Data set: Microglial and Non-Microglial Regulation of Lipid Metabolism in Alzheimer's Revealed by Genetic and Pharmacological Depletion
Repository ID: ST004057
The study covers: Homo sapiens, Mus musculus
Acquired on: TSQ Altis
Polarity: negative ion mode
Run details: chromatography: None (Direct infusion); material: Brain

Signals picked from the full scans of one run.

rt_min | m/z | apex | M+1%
0.04 | 896.2 | 4.0e4 | -
0.07 | 755.1 | 2.6e4 | -
0.07 | 904.3 | 2.4e4 | -
0.07 | 698.2 | 2.0e4 | -
0.08 | 693.0 | 2.7e4 | -
0.08 | 685.5 | 2.3e4 | -
0.08 | 827.2 | 1.8e4 | -
0.09 | 666.2 | 2.2e4 | -
0.09 | 867.6 | 2.0e4 | -
0.09 | 956.1 | 2.0e4 | -
0.09 | 977.9 | 1.8e4 | -
0.11 | 691.3 | 2.5e4 | -
0.11 | 695.4 | 2.0e4 | -
0.11 | 649.4 | 1.7e4 | -
0.12 | 617.2 | 3.3e4 | -
0.12 | 674.0 | 2.6e4 | -
0.12 | 913.5 | 2.1e4 | -
0.12 | 627.7 | 1.9e4 | -
0.13 | 747.0 | 2.5e4 | -
0.13 | 883.1 | 2.3e4 | -
0.13 | 704.5 | 2.1e4 | -
0.15 | 880.7 | 5.3e4 | -
0.15 | 920.4 | 4.9e4 | -
0.15 | 727.0 | 4.5e4 | -
0.15 | 924.0 | 3.5e4 | -
0.15 | 884.8 | 3.1e4 | -
0.15 | 901.5 | 2.8e4 | 82
0.15 | 764.8 | 2.1e4 | -
0.15 | 663.1 | 2.0e4 | -
0.16 | 626.4 | 4.6e4 | -
0.16 | 668.7 | 3.7e4 | -
0.16 | 621.5 | 3.2e4 | -
0.16 | 607.4 | 2.2e4 | -
0.17 | 714.7 | 3.5e4 | -
0.17 | 899.7 | 2.4e4 | -
0.19 | 682.3 | 6.3e4 | -
0.19 | 950.7 | 5.1e4 | -
0.19 | 965.5 | 5.0e4 | -
0.19 | 640.5 | 5.0e4 | -
0.19 | 992.0 | 5.0e4 | -
0.19 | 921.4 | 4.4e4 | -
0.19 | 972.1 | 3.8e4 | -
0.19 | 978.2 | 3.7e4 | -
0.19 | 785.9 | 2.4e4 | -
0.20 | 821.5 | 1.1e5 | -
0.20 | 659.1 | 1.0e5 | -
0.20 | 717.2 | 9.1e4 | -
0.20 | 663.5 | 7.9e4 | -
0.20 | 620.9 | 7.9e4 | -
0.20 | 672.4 | 7.1e4 | -
0.20 | 849.0 | 7.1e4 | -
0.20 | 682.8 | 7.0e4 | -
0.20 | 757.9 | 6.2e4 | -
0.20 | 962.4 | 6.0e4 | -
0.20 | 655.7 | 6.0e4 | 64
0.20 | 925.6 | 5.9e4 | -
0.20 | 670.2 | 5.9e4 | -
0.20 | 636.1 | 5.9e4 | -
0.20 | 691.6 | 5.7e4 | -
0.20 | 662.1 | 5.6e4 | -
0.20 | 636.7 | 5.4e4 | -
0.20 | 987.9 | 5.3e4 | -
0.20 | 946.6 | 5.3e4 | -
0.20 | 951.6 | 5.3e4 | -
0.20 | 712.8 | 5.1e4 | -
0.20 | 988.5 | 5.0e4 | 94
0.20 | 901.9 | 5.0e4 | -
0.20 | 991.5 | 4.9e4 | -
0.20 | 961.4 | 4.8e4 | -
0.20 | 934.1 | 4.8e4 | -
0.20 | 800.4 | 4.7e4 | -
0.20 | 974.5 | 4.6e4 | 88
0.20 | 957.5 | 4.3e4 | 96
0.20 | 919.9 | 4.3e4 | -
0.20 | 908.9 | 4.2e4 | -
0.20 | 954.2 | 4.1e4 | -
0.20 | 622.6 | 3.9e4 | -
0.20 | 877.4 | 3.8e4 | -
0.20 | 628.9 | 2.7e4 | -
0.21 | 760.7 | 1.1e5 | -
0.21 | 719.4 | 9.2e4 | -
0.21 | 732.5 | 9.1e4 | 65
0.21 | 700.1 | 9.1e4 | -
0.21 | 807.3 | 8.5e4 | -
0.21 | 940.8 | 8.4e4 | 80
0.21 | 720.9 | 8.3e4 | -
0.21 | 860.5 | 7.9e4 | -
0.21 | 681.8 | 7.6e4 | -
0.21 | 715.3 | 7.6e4 | -
0.21 | 736.0 | 7.6e4 | -
0.21 | 818.8 | 7.3e4 | -
0.21 | 868.2 | 7.2e4 | -
0.21 | 820.1 | 7.1e4 | -
0.21 | 613.0 | 7.1e4 | -
0.21 | 848.0 | 7.0e4 | -
0.21 | 894.5 | 6.9e4 | -
0.21 | 702.8 | 6.9e4 | -
0.21 | 695.2 | 6.5e4 | -
0.21 | 619.9 | 6.4e4 | -
0.21 | 852.5 | 6.4e4 | -
0.21 | 609.5 | 6.2e4 | -
0.21 | 644.0 | 6.1e4 | -
0.21 | 936.2 | 6.0e4 | -
0.21 | 995.6 | 5.9e4 | -
0.21 | 666.6 | 5.9e4 | -
0.21 | 630.8 | 5.9e4 | -
0.21 | 827.8 | 5.8e4 | -
0.21 | 669.2 | 5.8e4 | -
0.21 | 914.4 | 5.5e4 | -
0.21 | 927.4 | 5.4e4 | -
0.21 | 802.0 | 5.1e4 | -
0.21 | 913.7 | 4.9e4 | -
0.21 | 641.7 | 4.9e4 | -
0.21 | 617.7 | 3.8e4 | -
0.21 | 910.4 | 3.6e4 | -
0.23 | 725.5 | 1.1e5 | -
0.23 | 923.5 | 8.9e4 | -
0.23 | 861.9 | 8.6e4 | -
0.23 | 707.8 | 8.1e4 | -
0.23 | 632.1 | 7.9e4 | -
0.23 | 738.9 | 7.7e4 | -
0.23 | 863.6 | 7.4e4 | -
0.23 | 907.1 | 7.3e4 | -
0.23 | 639.1 | 6.6e4 | -
0.23 | 651.1 | 6.5e4 | -
0.23 | 628.5 | 6.2e4 | -
0.23 | 643.1 | 6.2e4 | -
0.23 | 853.6 | 6.2e4 | -
0.23 | 698.9 | 6.2e4 | -
0.23 | 640.9 | 6.1e4 | -
0.23 | 905.3 | 5.8e4 | -
0.23 | 652.9 | 5.8e4 | -
0.23 | 871.5 | 5.8e4 | -
0.23 | 994.7 | 5.6e4 | -
0.23 | 654.0 | 5.4e4 | -
0.23 | 986.8 | 5.2e4 | -
0.23 | 735.5 | 5.0e4 | -
0.23 | 938.9 | 5.0e4 | 88
0.23 | 929.5 | 4.9e4 | -
0.23 | 945.1 | 4.7e4 | -
0.23 | 954.6 | 4.3e4 | 95
0.23 | 981.1 | 4.2e4 | 95
0.23 | 603.6 | 4.2e4 | -
0.23 | 956.4 | 4.1e4 | -
0.23 | 989.2 | 4.0e4 | -
0.23 | 952.9 | 3.5e4 | -
0.23 | 990.8 | 3.0e4 | -
0.24 | 811.1 | 9.1e4 | -
0.24 | 718.8 | 8.0e4 | -
0.24 | 660.2 | 7.8e4 | -
0.24 | 647.5 | 6.6e4 | -
0.24 | 602.3 | 6.0e4 | -
0.24 | 610.4 | 5.9e4 | -
0.24 | 618.8 | 5.9e4 | -
0.24 | 828.2 | 5.8e4 | -
0.24 | 608.1 | 5.8e4 | -
0.24 | 965.0 | 4.9e4 | -
0.24 | 963.8 | 4.5e4 | -
0.24 | 645.6 | 4.4e4 | -
0.24 | 971.6 | 4.3e4 | -
0.24 | 911.4 | 4.2e4 | -
0.24 | 949.0 | 3.8e4 | -
0.25 | 816.7 | 1.3e5 | -
0.25 | 821.9 | 1.2e5 | -
0.25 | 734.0 | 7.9e4 | -
0.25 | 642.7 | 6.7e4 | -
0.25 | 853.3 | 6.5e4 | -
0.25 | 915.5 | 6.4e4 | -
0.25 | 894.9 | 6.2e4 | -
0.25 | 909.5 | 6.1e4 | -
0.25 | 643.4 | 5.8e4 | 64
0.25 | 627.1 | 5.6e4 | -
0.25 | 980.7 | 5.4e4 | 83
0.25 | 897.7 | 5.0e4 | -
0.25 | 934.9 | 4.9e4 | -
0.25 | 852.0 | 4.8e4 | -
0.25 | 973.7 | 4.2e4 | -
0.25 | 888.9 | 3.5e4 | -
0.27 | 753.7 | 1.4e5 | -
0.27 | 782.5 | 1.2e5 | -
0.27 | 760.4 | 1.2e5 | -
0.27 | 895.8 | 1.1e5 | -
0.27 | 720.4 | 1.1e5 | -
0.27 | 742.9 | 9.9e4 | -
0.27 | 866.5 | 9.2e4 | -
0.27 | 711.4 | 9.1e4 | -
0.27 | 689.5 | 8.7e4 | -
0.27 | 872.1 | 8.7e4 | -
0.27 | 873.8 | 7.8e4 | 69
0.27 | 757.5 | 7.6e4 | -
0.27 | 637.0 | 7.5e4 | -
0.27 | 665.1 | 7.4e4 | -
0.27 | 928.6 | 7.3e4 | -
0.27 | 666.1 | 6.9e4 | -
0.27 | 876.0 | 6.7e4 | -
0.27 | 629.4 | 6.5e4 | -
0.27 | 704.0 | 6.5e4 | -
0.27 | 644.9 | 6.2e4 | -
0.27 | 625.5 | 6.1e4 | -
0.27 | 637.8 | 6.1e4 | -
0.27 | 698.2 | 6.0e4 | -
0.27 | 936.7 | 5.9e4 | -
0.27 | 692.9 | 5.9e4 | -
0.27 | 903.3 | 5.9e4 | 91
0.27 | 891.3 | 5.1e4 | -
0.27 | 992.4 | 4.9e4 | 93
0.27 | 961.1 | 4.3e4 | -
0.28 | 821.2 | 1.2e5 | -
0.28 | 740.6 | 1.1e5 | 68
0.28 | 784.4 | 1.0e5 | 57
0.28 | 715.9 | 9.3e4 | -
0.28 | 823.7 | 8.4e4 | -
0.28 | 706.0 | 8.3e4 | -
0.28 | 623.1 | 7.3e4 | -
0.28 | 826.5 | 7.1e4 | -
0.28 | 607.7 | 6.9e4 | -
0.28 | 674.8 | 6.7e4 | -
0.28 | 646.3 | 6.7e4 | -
0.28 | 691.0 | 6.7e4 | -
0.28 | 690.3 | 6.6e4 | -
0.28 | 606.8 | 6.4e4 | -
0.28 | 908.0 | 6.0e4 | -
0.28 | 861.4 | 5.7e4 | -
0.28 | 966.7 | 5.5e4 | 80
0.28 | 990.5 | 5.3e4 | -
0.28 | 621.8 | 5.0e4 | -
0.28 | 961.7 | 4.8e4 | -
0.28 | 879.8 | 4.4e4 | -
0.28 | 987.5 | 4.3e4 | -
0.29 | 724.2 | 8.4e4 | -
0.29 | 802.5 | 7.7e4 | -
0.29 | 601.4 | 7.6e4 | -
0.29 | 927.0 | 7.3e4 | -
0.29 | 736.7 | 7.1e4 | -
0.29 | 899.4 | 7.0e4 | -
0.29 | 828.7 | 6.5e4 | -
0.29 | 867.2 | 6.0e4 | -
0.29 | 628.0 | 5.6e4 | -
0.29 | 639.4 | 5.6e4 | -
0.29 | 997.0 | 5.6e4 | -
0.29 | 653.5 | 5.0e4 | -
0.29 | 859.7 | 4.9e4 | -
0.29 | 948.1 | 4.9e4 | -
0.29 | 974.1 | 4.7e4 | -
0.29 | 983.3 | 4.4e4 | -
0.29 | 972.1 | 3.6e4 | -
0.29 | 943.5 | 3.4e4 | -
0.29 | 903.9 | 3.4e4 | -
0.31 | 732.1 | 8.4e4 | -
0.31 | 737.4 | 7.1e4 | -
0.31 | 872.5 | 6.7e4 | -
0.31 | 610.8 | 6.5e4 | -
0.31 | 706.9 | 6.3e4 | -
0.31 | 626.1 | 5.8e4 | -
0.31 | 950.3 | 5.8e4 | -
0.31 | 954.9 | 5.4e4 | -
0.31 | 696.2 | 5.4e4 | -
0.31 | 930.1 | 5.3e4 | -
0.31 | 918.9 | 5.1e4 | -
0.31 | 921.9 | 5.1e4 | -
0.31 | 817.2 | 4.8e4 | -
0.32 | 714.1 | 9.2e4 | -
0.32 | 681.2 | 8.2e4 | -
0.32 | 740.3 | 7.9e4 | 64
0.32 | 847.6 | 7.8e4 | -
0.32 | 619.4 | 6.5e4 | -
0.32 | 683.5 | 6.5e4 | -
0.32 | 735.0 | 6.5e4 | -
0.32 | 608.7 | 6.4e4 | -
0.32 | 699.4 | 6.0e4 | -
0.32 | 904.8 | 5.2e4 | -
0.32 | 612.1 | 5.1e4 | -
0.33 | 827.3 | 8.0e4 | -
0.33 | 638.3 | 6.7e4 | -
0.33 | 677.2 | 6.6e4 | -
0.33 | 662.8 | 6.5e4 | -
0.33 | 645.2 | 6.3e4 | -
0.33 | 654.8 | 6.1e4 | -
0.33 | 667.5 | 6.0e4 | -
0.33 | 642.2 | 5.7e4 | -
0.33 | 603.2 | 5.7e4 | -
0.33 | 704.5 | 5.4e4 | -
0.33 | 978.9 | 5.1e4 | -
0.33 | 953.3 | 5.1e4 | -
0.33 | 829.1 | 4.7e4 | -
0.33 | 930.4 | 4.2e4 | -
0.33 | 998.3 | 3.5e4 | 99
0.35 | 789.5 | 1.7e5 | -
0.35 | 695.5 | 9.6e4 | -
0.35 | 761.6 | 7.8e4 | -
0.35 | 984.0 | 6.3e4 | -
0.35 | 944.0 | 5.7e4 | -
0.35 | 963.2 | 5.6e4 | -
0.35 | 670.5 | 5.5e4 | -
0.35 | 916.5 | 5.3e4 | -
0.35 | 692.0 | 4.8e4 | -
0.35 | 941.6 | 4.5e4 | -
0.35 | 997.9 | 4.0e4 | -
0.36 | 693.4 | 1.3e5 | -
0.36 | 755.5 | 1.0e5 | -
0.36 | 675.6 | 8.8e4 | -
0.36 | 674.4 | 8.1e4 | -
0.36 | 799.5 | 7.2e4 | -
0.36 | 604.0 | 7.0e4 | -
0.36 | 634.9 | 6.8e4 | -
0.36 | 624.3 | 6.8e4 | -
0.36 | 659.5 | 6.4e4 | -
0.36 | 734.5 | 5.7e4 | -
0.36 | 697.6 | 5.5e4 | -
0.36 | 613.7 | 5.4e4 | -
0.36 | 968.5 | 5.2e4 | 66
0.36 | 668.7 | 4.8e4 | -
0.36 | 637.6 | 4.1e4 | -
0.36 | 978.4 | 4.1e4 | -
0.36 | 938.3 | 4.0e4 | -
0.37 | 825.5 | 8.1e4 | -
0.37 | 633.2 | 7.5e4 | -
0.37 | 673.5 | 7.4e4 | -
0.37 | 733.6 | 7.0e4 | -
0.37 | 873.4 | 5.5e4 | -
0.37 | 957.4 | 5.3e4 | -
0.37 | 662.2 | 5.2e4 | -
0.37 | 897.4 | 5.1e4 | -
0.37 | 903.7 | 4.9e4 | -
0.37 | 644.7 | 4.1e4 | -
0.37 | 629.9 | 3.0e4 | -
0.39 | 818.5 | 1.3e5 | -
0.39 | 702.4 | 9.6e4 | 62
0.39 | 800.8 | 7.4e4 | -
0.39 | 657.2 | 6.5e4 | -
0.39 | 634.5 | 6.4e4 | -
0.39 | 948.6 | 5.3e4 | 86
0.39 | 887.3 | 4.7e4 | -
0.40 | 854.2 | 1.0e5 | -
0.40 | 786.0 | 8.1e4 | -
0.40 | 622.7 | 7.3e4 | -
0.40 | 616.9 | 7.2e4 | -
0.40 | 996.6 | 6.3e4 | -
0.40 | 942.4 | 6.0e4 | -
0.40 | 737.5 | 6.0e4 | -
0.40 | 641.5 | 6.0e4 | -
0.40 | 718.0 | 5.9e4 | -
0.40 | 959.6 | 5.1e4 | -
0.40 | 901.1 | 5.0e4 | -
0.40 | 964.1 | 3.6e4 | -
0.40 | 617.6 | 2.6e4 | -
0.41 | 714.4 | 1.1e5 | -
0.41 | 874.2 | 7.5e4 | 82
0.41 | 920.6 | 7.0e4 | -
0.41 | 860.3 | 6.4e4 | -
0.41 | 905.7 | 5.9e4 | -
0.41 | 979.8 | 5.1e4 | -
0.41 | 619.9 | 4.9e4 | -
0.41 | 859.0 | 4.9e4 | -
0.41 | 649.7 | 4.8e4 | -
0.43 | 615.1 | 6.6e4 | -
0.43 | 614.3 | 6.1e4 | -
0.43 | 682.0 | 6.1e4 | -
0.43 | 689.1 | 6.0e4 | -
0.43 | 665.7 | 5.8e4 | -
0.43 | 856.8 | 5.2e4 | -
0.43 | 931.7 | 4.6e4 | -
0.44 | 821.5 | 1.1e5 | -
0.44 | 630.3 | 6.5e4 | -
0.44 | 672.7 | 6.4e4 | -
0.44 | 631.3 | 5.7e4 | -
0.44 | 605.9 | 5.3e4 | -
0.44 | 906.3 | 5.2e4 | -
0.44 | 912.3 | 4.4e4 | -
0.44 | 972.9 | 4.4e4 | -
0.44 | 980.3 | 4.4e4 | -
0.44 | 983.1 | 4.0e4 | -
0.44 | 801.9 | 3.8e4 | -
0.45 | 756.0 | 9.4e4 | -
0.45 | 718.9 | 8.7e4 | -
0.45 | 912.0 | 6.1e4 | -
0.45 | 610.3 | 5.6e4 | -
0.45 | 648.0 | 5.5e4 | -
0.45 | 952.4 | 5.4e4 | -
0.45 | 907.1 | 5.2e4 | -
0.45 | 921.5 | 5.0e4 | -
0.45 | 991.3 | 4.4e4 | -
0.45 | 925.8 | 3.9e4 | -
0.45 | 928.3 | 3.3e4 | -
0.47 | 859.7 | 7.2e4 | -
0.47 | 622.2 | 6.4e4 | -
0.47 | 602.0 | 5.6e4 | -
0.47 | 690.5 | 5.5e4 | -
0.47 | 641.0 | 5.5e4 | -
0.47 | 620.3 | 5.3e4 | -
0.47 | 830.0 | 4.9e4 | -
0.47 | 939.7 | 4.6e4 | -
0.47 | 969.5 | 3.4e4 | -
0.48 | 626.1 | 7.6e4 | -
0.48 | 628.4 | 7.2e4 | -
0.48 | 649.0 | 6.0e4 | -
0.48 | 691.9 | 5.8e4 | -
0.48 | 989.4 | 4.9e4 | -
0.48 | 956.9 | 4.5e4 | -
0.48 | 954.4 | 4.3e4 | -
